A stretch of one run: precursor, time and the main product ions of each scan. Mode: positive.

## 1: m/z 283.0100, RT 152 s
mz: [177.0854, 133.0568, 89.0620, 265.1287, 195.1207, 221.1420, 239.1393, 225.1600, 123.0405, 264.2792]
intensity: [100, 93, 57, 39, 22, 15, 14, 6, 5, 5]

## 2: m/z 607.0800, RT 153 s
mz: [315.0372, 589.5409, 477.3166, 547.3892, 598.1414, 588.7540]
intensity: [100, 5, 3, 2, 2, 2]

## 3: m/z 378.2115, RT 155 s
mz: [361.1176, 360.2703, 99.0165, 97.1326, 248.1676, 123.0311, 115.0550, 113.1212, 157.0727, 101.0624]
intensity: [100, 88, 71, 64, 51, 44, 43, 42, 41, 34]

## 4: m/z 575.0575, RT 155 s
mz: [315.0451, 282.9973, 557.3720, 515.2860, 445.3482, 493.1819, 385.2669, 558.3297, 443.3673, 487.3886]
intensity: [100, 89, 20, 12, 9, 7, 6, 6, 6, 6]

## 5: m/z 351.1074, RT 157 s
mz: [186.9116, 237.1093, 123.0413, 104.9919, 186.9951, 291.1555, 291.1190, 268.9143, 293.1360, 193.0831]
intensity: [100, 92, 89, 63, 47, 36, 35, 33, 31, 27]

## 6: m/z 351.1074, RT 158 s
mz: [333.1738, 268.9971, 291.1026, 237.1128, 293.1441, 263.1537, 123.0193, 251.1536, 307.2106, 193.0817]
intensity: [100, 98, 80, 71, 63, 44, 42, 31, 29, 29]

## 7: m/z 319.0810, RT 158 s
mz: [301.2306, 259.1608, 302.2104, 237.1286, 205.1428, 261.2457, 159.1187, 275.2487, 219.1632, 158.2067]
intensity: [100, 63, 41, 38, 30, 19, 17, 15, 14, 14]

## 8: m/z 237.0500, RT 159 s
mz: [219.1270, 205.0066, 179.0649, 123.0596, 177.1939, 191.1566, 119.1221, 201.1227, 193.0988, 163.0990]
intensity: [100, 34, 18, 14, 13, 10, 9, 7, 5, 5]

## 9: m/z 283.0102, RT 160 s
mz: [177.0876, 265.1498, 133.0369, 89.0831, 209.1124, 195.1227, 247.2411, 225.0818, 223.0818, 123.1262]
intensity: [100, 85, 71, 50, 41, 30, 16, 16, 14, 14]

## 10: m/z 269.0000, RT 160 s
mz: [104.9920, 186.9951, 186.9117, 193.1308]
intensity: [100, 28, 11, 3]

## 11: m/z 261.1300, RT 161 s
mz: [183.0722, 228.9554, 243.2032, 179.0600, 147.0850, 117.0902]
intensity: [100, 97, 13, 3, 3, 2]

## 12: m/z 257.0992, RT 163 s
mz: [175.1049, 239.2088, 159.1574, 211.1812, 225.1629, 193.1997, 197.1211, 238.1943, 169.0923, 215.1306]
intensity: [100, 85, 40, 32, 20, 17, 16, 15, 12, 11]

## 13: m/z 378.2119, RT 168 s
mz: [361.1072, 360.2510, 99.0175, 157.1467, 97.0906, 248.2201, 115.0856, 113.1032, 123.0675, 141.0464]
intensity: [100, 94, 65, 38, 36, 35, 34, 32, 30, 29]

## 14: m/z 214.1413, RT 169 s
mz: [197.2277, 196.0991, 168.1086, 185.1721, 154.0946, 179.1485, 169.8517, 178.0821, 172.1906, 139.1299]
intensity: [100, 86, 21, 18, 18, 16, 12, 12, 12, 10]

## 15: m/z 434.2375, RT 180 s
mz: [417.2537, 399.2625, 416.3853, 99.0812, 415.4522, 157.1560, 113.0320, 357.2409, 374.0765, 123.1445]
intensity: [100, 36, 32, 20, 14, 14, 14, 13, 13, 11]

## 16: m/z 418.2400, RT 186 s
mz: [401.2183, 383.1870, 400.3279, 341.2870, 99.0596, 373.1530, 123.0071, 355.2647, 157.0435, 113.1006]
intensity: [100, 28, 20, 12, 11, 9, 9, 7, 6, 5]

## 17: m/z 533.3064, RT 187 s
mz: [515.3790, 524.8220, 516.4045, 473.2993, 403.1725, 498.3424, 435.1227, 445.1463, 475.3151, 343.2882]
intensity: [100, 94, 80, 37, 35, 28, 26, 23, 19, 17]

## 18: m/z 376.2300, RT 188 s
mz: [359.1466, 157.0576, 341.0784, 99.0387, 358.3842, 97.0249, 113.0746, 169.0768, 123.0636, 299.2485]
intensity: [100, 54, 44, 38, 31, 13, 13, 10, 9, 8]

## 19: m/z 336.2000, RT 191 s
mz: [318.2304, 277.1939, 319.1712, 276.1962, 300.2155, 301.0722, 222.2200, 95.0818, 101.1350, 131.1437]
intensity: [100, 48, 37, 14, 11, 9, 9, 9, 8, 8]

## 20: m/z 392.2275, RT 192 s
mz: [375.1580, 374.2533, 357.1118, 157.0105, 99.0493, 113.0853, 115.0488, 356.2096, 329.1680, 123.0582]
intensity: [100, 55, 35, 31, 30, 27, 16, 15, 14, 14]

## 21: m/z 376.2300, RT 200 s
mz: [359.1688, 157.0470, 341.0720, 99.0697, 358.3962, 113.1269, 209.1856, 123.1442, 169.1502, 316.3658]
intensity: [100, 48, 46, 37, 29, 10, 9, 8, 7, 7]

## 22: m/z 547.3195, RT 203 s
mz: [547.3115, 529.3777, 530.2791, 417.1514, 512.3889, 449.1343, 489.3539, 487.1880, 528.6638, 459.2720]
intensity: [100, 64, 51, 29, 14, 12, 11, 10, 9, 9]

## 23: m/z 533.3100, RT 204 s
mz: [515.3704, 524.8534, 516.2879, 403.3161, 475.4437, 498.4551, 473.3854, 445.3396, 497.2713, 487.3745]
intensity: [100, 79, 60, 28, 25, 24, 23, 21, 17, 15]

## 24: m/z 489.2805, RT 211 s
mz: [471.1824, 472.2542, 480.8183, 367.3478, 429.1338, 359.1983, 401.1517, 431.2758, 443.3675, 391.0088]
intensity: [100, 63, 62, 15, 14, 13, 12, 11, 11, 10]

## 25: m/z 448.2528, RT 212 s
mz: [431.1713, 318.1958, 430.2676, 169.0934, 413.1884, 99.0066, 123.1165, 115.0529, 141.0328, 109.1058]
intensity: [100, 36, 33, 31, 28, 17, 16, 15, 14, 14]

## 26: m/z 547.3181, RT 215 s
mz: [529.3758, 530.2812, 417.2119, 528.6979, 487.1538, 489.2948, 512.3287, 459.3000, 470.3098, 418.3806]
intensity: [100, 87, 76, 46, 35, 29, 27, 19, 18, 15]

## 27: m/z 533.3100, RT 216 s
mz: [533.3022, 515.2788, 524.7716, 516.2555, 473.1096, 403.2701, 498.3197, 475.2567, 434.9892, 489.2791]
intensity: [100, 57, 45, 41, 24, 17, 16, 15, 10, 7]

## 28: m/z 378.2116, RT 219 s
mz: [360.1133, 361.1338, 99.0514, 157.1415, 115.0983, 248.0720, 113.1198, 141.1671, 123.1286, 95.0372]
intensity: [100, 81, 64, 53, 51, 42, 32, 26, 25, 23]

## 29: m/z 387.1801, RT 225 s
mz: [369.2486, 105.0713, 331.1540, 281.1541, 370.2775, 255.0724, 127.0241, 341.3161, 351.1842, 327.2568]
intensity: [100, 92, 50, 49, 41, 30, 20, 16, 16, 13]

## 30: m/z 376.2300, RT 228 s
mz: [359.0251, 157.0821, 99.0386, 341.1740, 113.0472, 111.1026, 123.0693, 299.0195, 109.0257, 316.3490]
intensity: [100, 40, 29, 26, 10, 7, 6, 6, 6, 5]

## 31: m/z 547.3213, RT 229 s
mz: [529.2550, 530.3384, 417.3245, 512.3820, 487.2809, 489.2912, 459.1914, 418.2757, 449.1130, 501.4707]
intensity: [100, 89, 44, 16, 16, 15, 14, 12, 11, 10]

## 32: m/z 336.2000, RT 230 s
mz: [318.2129, 319.1640, 276.2478, 290.0941, 97.0479, 300.2531, 301.1247, 278.1864, 113.1229, 99.0817]
intensity: [100, 40, 16, 14, 13, 11, 11, 9, 8, 8]

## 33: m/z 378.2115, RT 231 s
mz: [378.2131, 360.2647, 361.2257, 99.1235, 248.1617, 115.1432, 157.0891, 111.1001, 97.0733, 113.1269]
intensity: [100, 54, 51, 35, 27, 23, 23, 22, 21, 18]

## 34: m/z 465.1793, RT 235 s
mz: [433.1331, 387.1607, 409.0906, 447.2952, 331.1399, 377.1237, 405.1859, 433.7406, 387.7820]
intensity: [100, 65, 38, 8, 4, 3, 3, 3, 2]

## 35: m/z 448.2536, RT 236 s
mz: [431.2443, 430.3694, 318.1842, 413.2001, 169.0310, 392.2461, 157.0236, 115.0663, 99.0292, 429.3260]
intensity: [100, 49, 38, 32, 30, 21, 20, 17, 16, 16]

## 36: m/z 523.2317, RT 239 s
mz: [505.3388, 465.1907, 514.8939, 463.1724, 504.5258, 435.2123, 393.1754, 351.1749, 506.2668, 279.0025]
intensity: [100, 85, 54, 39, 34, 26, 25, 16, 15, 14]

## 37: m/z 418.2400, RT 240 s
mz: [401.2078, 383.2415, 400.3248, 341.2398, 99.1036, 157.1075, 355.3084, 373.2801, 113.0602, 358.3676]
intensity: [100, 28, 22, 13, 12, 10, 9, 8, 8, 7]

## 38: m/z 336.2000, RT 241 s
mz: [318.2000, 319.2481, 276.2241, 123.1410, 222.1606, 97.0785, 290.2433, 218.1962, 301.2677, 111.0680]
intensity: [100, 24, 22, 14, 11, 11, 11, 9, 9, 7]

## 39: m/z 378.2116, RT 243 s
mz: [360.2354, 361.2521, 115.0697, 157.0402, 113.1067, 248.2397, 97.1096, 111.1072, 141.1141, 319.2695]
intensity: [100, 89, 74, 66, 55, 43, 40, 34, 31, 30]

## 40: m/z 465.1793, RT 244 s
mz: [433.1349, 387.1636, 409.0956, 331.1078, 447.2614, 377.1026, 433.7806]
intensity: [100, 63, 35, 4, 3, 3, 3]

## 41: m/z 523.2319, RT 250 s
mz: [465.1742, 505.3791, 463.3176, 504.7672, 393.1154, 435.2000, 335.1789, 461.4724, 487.3741, 349.1899]
intensity: [100, 43, 16, 14, 14, 13, 13, 10, 9, 9]

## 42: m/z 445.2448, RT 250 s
mz: [445.2508, 427.2455, 428.2322, 429.1443, 436.8026, 385.1548, 426.2746, 410.1438, 399.1465, 387.2492]
intensity: [100, 89, 48, 31, 23, 12, 12, 11, 11, 10]

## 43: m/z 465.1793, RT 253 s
mz: [433.1780, 387.2293, 409.1542, 331.1680, 377.1450]
intensity: [100, 58, 45, 3, 3]

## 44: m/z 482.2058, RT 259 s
mz: [465.2489, 464.3472, 463.3733, 422.3456, 419.3428, 447.3099, 421.3841, 423.3834, 424.2923, 352.2397]
intensity: [100, 35, 12, 8, 5, 5, 5, 5, 4, 4]

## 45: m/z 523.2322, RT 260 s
mz: [465.2939, 505.3322, 463.2818, 409.3252, 393.3861, 506.5042, 487.3800, 391.3256, 423.3267, 323.2544]
intensity: [100, 24, 10, 7, 7, 4, 4, 4, 4, 4]

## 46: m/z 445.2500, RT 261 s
mz: [427.3194, 428.2819, 436.8089, 429.1994, 409.3561, 385.1920, 399.3360, 426.4125, 313.3178, 410.3109]
intensity: [100, 77, 39, 29, 28, 21, 20, 14, 11, 11]

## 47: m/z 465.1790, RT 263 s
mz: [433.1796, 387.2072, 409.1292, 331.2089, 377.1144]
intensity: [100, 62, 36, 4, 2]

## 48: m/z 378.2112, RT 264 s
mz: [360.2487, 322.0366, 361.1864, 97.0654, 115.0680, 157.0535, 99.0331, 248.0948, 113.0752, 321.1379]
intensity: [100, 83, 82, 62, 60, 59, 59, 47, 45, 42]

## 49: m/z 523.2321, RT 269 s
mz: [465.1296, 505.1082, 463.2834, 409.0019, 477.2140]
intensity: [100, 10, 4, 3, 2]

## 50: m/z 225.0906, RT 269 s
mz: [197.1161, 225.0927, 165.0912, 207.2231, 179.2242, 193.0116]
intensity: [100, 57, 28, 9, 4, 2]

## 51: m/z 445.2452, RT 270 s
mz: [427.2289, 428.2857, 436.9114, 429.1736, 409.3270, 399.4389, 369.2788, 410.4572, 313.3488, 385.3248]
intensity: [100, 40, 21, 21, 18, 16, 10, 9, 9, 8]

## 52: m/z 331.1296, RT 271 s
mz: [275.0972, 175.0610, 231.0561, 83.0919, 227.0586, 313.2057, 181.0685, 101.1136, 314.1633]
intensity: [100, 68, 40, 10, 9, 9, 7, 5, 3]

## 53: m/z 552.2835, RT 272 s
mz: [465.1338, 534.3866, 533.4000, 517.4504, 535.3027, 492.3647, 422.2068, 543.9958, 494.3493, 465.8129]
intensity: [100, 13, 7, 6, 6, 5, 4, 4, 4, 4]

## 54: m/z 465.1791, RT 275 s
mz: [433.1625, 387.2330, 409.1515, 331.1668, 433.7679, 377.1075]
intensity: [100, 66, 22, 4, 3, 2]

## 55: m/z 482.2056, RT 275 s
mz: [465.2603, 463.5350, 422.3000, 297.1489, 447.3563]
intensity: [100, 4, 3, 3, 2]

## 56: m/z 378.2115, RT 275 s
mz: [378.2078, 361.1779, 360.2398, 99.0419, 157.0091, 115.0875, 97.0605, 248.1590, 123.0468, 141.1334]
intensity: [100, 51, 45, 33, 30, 29, 27, 25, 24, 20]

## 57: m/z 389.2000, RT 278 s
mz: [333.1356, 389.1975, 332.1334, 277.0731, 331.1305, 175.0157]
intensity: [100, 35, 30, 3, 3, 2]

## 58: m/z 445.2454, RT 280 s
mz: [427.4288, 436.8041, 428.3440, 399.3960, 429.2170, 389.1777, 287.1987, 410.0683, 243.2735, 374.2857]
intensity: [100, 39, 31, 28, 26, 25, 19, 17, 17, 17]

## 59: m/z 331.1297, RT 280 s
mz: [275.0857, 175.0207, 231.0851, 83.0698, 227.0626, 181.0811, 313.1550, 301.1891]
intensity: [100, 64, 39, 10, 8, 7, 4, 3]

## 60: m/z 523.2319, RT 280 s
mz: [123.0413, 223.0943, 209.0789, 443.1470, 195.0987, 137.0576, 295.1544, 221.1173, 339.2913, 351.1769]
intensity: [100, 76, 70, 67, 63, 60, 59, 58, 51, 51]

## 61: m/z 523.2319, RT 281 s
mz: [465.1858, 505.3736, 463.3122, 504.6693, 423.3640, 409.2722, 449.2920, 506.2654, 393.2169, 435.2853]
intensity: [100, 50, 24, 20, 15, 14, 14, 13, 13, 12]

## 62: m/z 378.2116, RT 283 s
mz: [361.2415, 360.1628, 99.0316, 97.0733, 157.0407, 113.1085, 115.0924, 248.1587, 123.0951, 111.1456]
intensity: [100, 99, 72, 56, 54, 52, 47, 43, 31, 30]

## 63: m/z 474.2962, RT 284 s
mz: [457.2005, 439.2583, 387.1178, 456.3350, 397.1454, 455.3400, 438.2527, 411.2817, 423.2310, 255.1168]
intensity: [100, 33, 30, 25, 12, 12, 9, 8, 7, 6]

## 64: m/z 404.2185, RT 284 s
mz: [387.2279, 386.4761, 369.1684, 99.1310, 341.2027, 157.0687, 97.1017, 330.2234, 359.2978, 123.0869]
intensity: [100, 35, 14, 11, 9, 8, 6, 6, 5, 5]

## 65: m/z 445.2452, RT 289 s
mz: [427.3321, 428.3654, 436.8609, 429.2131, 385.2545, 313.2030, 417.0794, 426.3758, 387.2075, 255.2040]
intensity: [100, 53, 21, 19, 17, 15, 10, 10, 8, 8]

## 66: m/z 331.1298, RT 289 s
mz: [275.0533, 175.0104, 231.0421, 313.1776, 227.1371, 83.0517, 314.2021, 181.0627, 101.1061, 203.1492]
intensity: [100, 71, 39, 25, 9, 8, 7, 6, 4, 4]

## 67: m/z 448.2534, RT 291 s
mz: [448.2543, 431.2093, 430.3600, 355.7671, 318.2097, 413.2701, 391.1597, 169.1555, 392.2401, 354.1866]
intensity: [100, 86, 53, 39, 35, 30, 27, 26, 25, 19]

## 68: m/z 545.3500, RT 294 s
mz: [527.4135, 528.3581, 478.3336, 485.2710, 510.3488, 415.3279, 455.3276, 526.7408, 487.4372, 447.1527]
intensity: [100, 94, 42, 39, 39, 36, 32, 28, 22, 21]

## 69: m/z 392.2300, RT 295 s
mz: [392.2283, 375.2180, 374.2995, 357.1740, 99.0567, 157.0827, 113.0466, 373.2672, 97.0501, 356.0500]
intensity: [100, 82, 69, 26, 23, 22, 22, 15, 14, 14]

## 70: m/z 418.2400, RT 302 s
mz: [401.1963, 400.2095, 383.1859, 99.0211, 341.1854, 156.9856, 123.1261, 97.0437, 355.3060, 139.1652]
intensity: [100, 31, 29, 14, 11, 11, 10, 7, 7, 7]

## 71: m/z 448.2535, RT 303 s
mz: [431.2508, 430.5196, 355.7482, 448.2498, 318.2652, 169.0773, 413.2636, 429.4660, 99.0764, 115.1215]
intensity: [100, 73, 57, 51, 41, 32, 29, 28, 20, 18]

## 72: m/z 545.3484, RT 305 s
mz: [527.2174, 528.2859, 478.3382, 488.3080, 485.1437, 469.4087, 415.2745, 509.4556, 455.4933, 510.3201]
intensity: [100, 65, 35, 34, 26, 23, 22, 21, 21, 20]

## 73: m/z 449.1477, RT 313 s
mz: [393.1170, 431.3282, 355.9902, 432.3989, 430.4422, 389.2963]
intensity: [100, 11, 10, 3, 3, 2]

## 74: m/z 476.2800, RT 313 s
mz: [459.2577, 458.4668, 346.2230, 441.3271, 457.3606, 123.0706, 399.1370, 113.0299, 420.2383, 157.1674]
intensity: [100, 24, 15, 14, 14, 9, 8, 8, 8, 7]

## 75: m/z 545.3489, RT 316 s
mz: [536.2521, 527.4460, 536.9885, 478.3246, 528.4030, 444.8961, 510.4655, 539.7474, 485.2325, 415.3296]
intensity: [100, 50, 26, 18, 15, 13, 9, 9, 9, 7]

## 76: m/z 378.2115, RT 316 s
mz: [360.1977, 361.2737, 115.1484, 99.0643, 248.2444, 113.0569, 141.1208, 157.1184, 123.0495, 101.1233]
intensity: [100, 64, 46, 45, 41, 40, 37, 35, 30, 22]

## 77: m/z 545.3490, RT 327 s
mz: [527.4207, 478.4784, 536.6734, 528.4588, 487.3451, 415.4175, 479.1342, 457.6837, 449.4967, 509.3054]
intensity: [100, 81, 64, 62, 50, 32, 28, 25, 21, 20]

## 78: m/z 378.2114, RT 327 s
mz: [360.2678, 361.2232, 99.1365, 157.1053, 97.0594, 248.2219, 113.0148, 115.0942, 101.0892, 123.1644]
intensity: [100, 85, 66, 56, 55, 54, 52, 50, 44, 39]

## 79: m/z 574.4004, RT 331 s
mz: [557.2975, 565.2024, 556.4309, 539.2892, 565.9962, 555.5695, 497.3723, 538.4190, 401.2502, 527.5199]
intensity: [100, 71, 55, 40, 17, 16, 11, 11, 9, 9]

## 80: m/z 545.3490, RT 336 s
mz: [527.4860, 274.2511, 445.3023, 528.3450, 526.8015, 459.3935, 507.8691, 457.3812, 400.3700, 455.8781]
intensity: [100, 66, 64, 55, 27, 26, 21, 18, 17, 16]

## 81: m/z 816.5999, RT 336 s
mz: [272.2579, 133.0854, 100.0753, 102.0679, 535.1459, 342.0684, 90.9515, 729.5872, 627.0069, 729.6449]
intensity: [100, 17, 3, 3, 2, 2, 2, 2, 2, 2]

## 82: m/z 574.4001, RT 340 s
mz: [557.4389, 539.3090, 556.4500, 481.1558, 555.4216, 444.3955, 514.3162, 538.2593, 511.3028, 482.0884]
intensity: [100, 64, 64, 24, 14, 10, 10, 9, 9, 8]

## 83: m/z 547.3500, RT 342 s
mz: [518.6930, 201.1825, 136.1454, 194.1891, 217.0485, 92.9905, 192.1065]
intensity: [100, 92, 85, 83, 81, 79, 73]

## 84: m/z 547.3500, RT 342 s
mz: [529.3441, 530.3592, 487.2090, 446.9430, 538.4431, 512.3214, 417.2928, 511.2486, 528.5004, 488.5765]
intensity: [100, 72, 28, 22, 22, 18, 18, 16, 14, 14]

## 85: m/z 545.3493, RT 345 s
mz: [527.4399, 446.2741, 273.3095, 528.3804, 436.3495, 499.3878, 445.4291, 415.2477, 389.2274, 510.2961]
intensity: [100, 57, 49, 40, 34, 29, 24, 24, 23, 22]

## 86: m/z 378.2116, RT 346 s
mz: [360.2982, 361.2609, 99.1279, 115.0240, 157.0830, 97.0791, 141.0771, 248.1996, 123.0118, 111.1328]
intensity: [100, 83, 77, 61, 59, 51, 44, 41, 40, 38]

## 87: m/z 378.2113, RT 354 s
mz: [360.2473, 361.2212, 99.1169, 113.0629, 115.0286, 157.0800, 248.1293, 111.0362, 101.1283, 97.1327]
intensity: [100, 78, 55, 40, 40, 38, 36, 32, 28, 27]

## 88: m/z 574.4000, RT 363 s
mz: [481.0262, 557.3928, 539.2065, 481.8402, 556.3893, 487.4141, 497.3134, 401.2564, 564.9260, 555.4676]
intensity: [100, 51, 26, 26, 22, 9, 8, 8, 7, 6]

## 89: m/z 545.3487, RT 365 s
mz: [526.4700, 528.1494, 527.3036, 510.4211, 186.0993, 503.1733, 513.4415, 441.4088, 353.2936, 468.4200]
intensity: [100, 70, 61, 38, 28, 23, 21, 19, 17, 16]

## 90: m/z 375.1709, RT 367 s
mz: [319.1089, 375.1714, 263.0464]
intensity: [100, 59, 46]

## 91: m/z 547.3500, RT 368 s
mz: [529.2963, 530.2791, 487.2823, 488.3271, 417.2287, 459.2695, 512.2130, 511.3087, 501.3249, 503.5749]
intensity: [100, 65, 32, 13, 11, 11, 10, 9, 8, 8]

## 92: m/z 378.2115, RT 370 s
mz: [360.2763, 361.1559, 99.0402, 115.1345, 157.0988, 113.0727, 123.1405, 248.1799, 322.1723, 141.0247]
intensity: [100, 69, 63, 46, 36, 32, 30, 26, 24, 23]

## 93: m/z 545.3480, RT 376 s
mz: [545.3558, 527.3870, 528.3311, 184.1241, 526.4636, 478.2446, 485.3697, 415.2281, 510.4512, 487.3268]
intensity: [100, 63, 24, 21, 14, 10, 9, 8, 8, 8]

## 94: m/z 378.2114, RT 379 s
mz: [360.2748, 361.2732, 99.0510, 97.0840, 115.1236, 157.1961, 123.1108, 101.1334, 113.0637, 248.1733]
intensity: [100, 63, 63, 58, 48, 38, 36, 35, 33, 32]

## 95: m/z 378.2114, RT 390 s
mz: [360.2913, 361.1608, 115.0764, 99.0888, 113.1178, 97.1274, 123.1073, 101.1192, 111.0304, 248.1588]
intensity: [100, 81, 57, 49, 46, 38, 32, 28, 27, 27]

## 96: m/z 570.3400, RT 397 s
mz: [184.0730, 104.1067, 185.0766, 570.3457, 186.0776, 105.1098, 552.3340, 509.2037, 551.3315, 167.9789]
intensity: [100, 44, 32, 20, 13, 11, 8, 5, 5, 3]

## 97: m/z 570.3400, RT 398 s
mz: [551.3552, 552.3122, 184.0537, 185.0439, 553.3396]
intensity: [100, 40, 19, 5, 3]

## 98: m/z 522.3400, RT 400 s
mz: [184.0729, 185.0765, 186.0772, 104.1066, 504.3344, 124.9992]
intensity: [100, 40, 28, 3, 2, 2]

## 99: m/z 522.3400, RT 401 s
mz: [504.3687, 184.0841, 185.0613, 503.4242, 186.0724, 502.3726, 505.0005]
intensity: [100, 83, 35, 25, 22, 5, 4]

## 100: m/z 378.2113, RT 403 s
mz: [360.2972, 361.1948, 113.0429, 99.0508, 115.0380, 157.1730, 97.0822, 248.2047, 318.2651, 111.0302]
intensity: [100, 63, 54, 52, 51, 44, 41, 39, 30, 28]

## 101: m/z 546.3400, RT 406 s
mz: [527.3638, 528.3367, 184.0718, 185.0553, 546.3459]
intensity: [100, 29, 22, 6, 2]

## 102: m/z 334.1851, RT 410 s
mz: [317.1851, 316.2335, 171.0998, 169.0351, 115.1303, 101.1304, 215.0613, 274.2357, 97.0982, 299.2746]
intensity: [100, 75, 46, 35, 34, 29, 22, 21, 21, 17]

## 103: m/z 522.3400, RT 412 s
mz: [504.3736, 503.4073, 184.0862, 185.0762, 186.0550, 502.4328]
intensity: [100, 34, 22, 9, 6, 4]

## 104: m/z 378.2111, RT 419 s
mz: [360.3527, 361.2849, 99.0202, 115.0417, 157.1069, 97.0858, 248.0001, 123.0364, 113.0862, 141.0926]
intensity: [100, 70, 54, 50, 47, 44, 32, 31, 29, 29]

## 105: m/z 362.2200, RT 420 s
mz: [345.1970, 344.3669, 99.0533, 113.1026, 343.3541, 157.0878, 97.1059, 123.1299, 327.2220, 115.0788]
intensity: [100, 43, 21, 16, 16, 16, 13, 13, 12, 12]

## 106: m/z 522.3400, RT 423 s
mz: [504.3528, 461.2150, 184.0378, 503.6658, 185.0631, 486.4500, 186.1274, 502.4030, 505.2721, 485.4222]
intensity: [100, 30, 13, 10, 6, 5, 5, 3, 3, 2]

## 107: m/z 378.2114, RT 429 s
mz: [360.2906, 361.2415, 99.0280, 248.1928, 97.1259, 141.0475, 113.1310, 157.1778, 318.3089, 123.0893]
intensity: [100, 61, 47, 45, 27, 26, 25, 24, 21, 19]

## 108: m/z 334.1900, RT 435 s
mz: [317.1725, 316.2373, 215.2086, 157.0389, 169.1359, 171.1841, 113.1279, 101.0882, 115.0775, 149.1557]
intensity: [100, 91, 30, 26, 24, 24, 22, 22, 22, 20]

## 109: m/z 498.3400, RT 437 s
mz: [184.0731, 185.0767, 186.0774, 498.3424, 104.1068, 480.3362]
intensity: [100, 39, 30, 4, 3, 3]

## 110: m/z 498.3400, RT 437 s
mz: [480.3444, 184.0979, 479.3604, 185.0378, 186.0489, 478.4227, 104.1043]
intensity: [100, 89, 59, 36, 20, 5, 2]

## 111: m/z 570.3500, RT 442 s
mz: [552.3652, 553.3725, 184.0462, 510.2884, 371.2252, 511.2820, 535.4565]
intensity: [100, 58, 16, 8, 5, 4, 3]

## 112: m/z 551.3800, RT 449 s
mz: [492.3071, 146.9818, 551.3809, 346.3331, 368.3148]
intensity: [100, 54, 35, 28, 4]

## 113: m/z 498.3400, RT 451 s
mz: [184.0730, 104.1067, 185.0767, 186.0774, 498.3450, 105.1098, 480.3344, 479.3322]
intensity: [100, 42, 36, 20, 18, 12, 8, 4]

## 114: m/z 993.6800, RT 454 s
mz: [184.0731, 497.3428, 104.1067, 496.3396, 498.3449, 185.0767, 479.3319, 105.1099, 478.3290, 186.0775]
intensity: [100, 61, 60, 42, 41, 19, 12, 11, 8, 7]

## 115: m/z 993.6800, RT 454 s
mz: [497.4205, 496.4920, 498.3564, 600.5211, 601.4972, 599.5347, 479.4063, 478.4230, 480.3719, 511.4072]
intensity: [100, 75, 52, 46, 30, 25, 15, 12, 8, 7]

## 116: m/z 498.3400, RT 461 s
mz: [184.0730, 104.1066, 185.0767, 186.0773, 498.3445, 105.1098, 480.3340, 315.2787]
intensity: [100, 43, 38, 29, 14, 14, 9, 3]

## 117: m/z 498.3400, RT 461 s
mz: [480.3515, 479.4169, 184.1031, 185.0528, 104.1052, 186.0332, 478.4142, 480.9570, 105.0922]
intensity: [100, 95, 37, 14, 9, 7, 6, 5, 5]

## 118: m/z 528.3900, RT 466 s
mz: [184.0730, 104.1066, 528.3923, 510.3817, 345.3259, 258.1096]
intensity: [100, 41, 35, 11, 2, 2]

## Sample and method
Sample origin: Homo sapiens
MS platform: LTQ Velos ETD
This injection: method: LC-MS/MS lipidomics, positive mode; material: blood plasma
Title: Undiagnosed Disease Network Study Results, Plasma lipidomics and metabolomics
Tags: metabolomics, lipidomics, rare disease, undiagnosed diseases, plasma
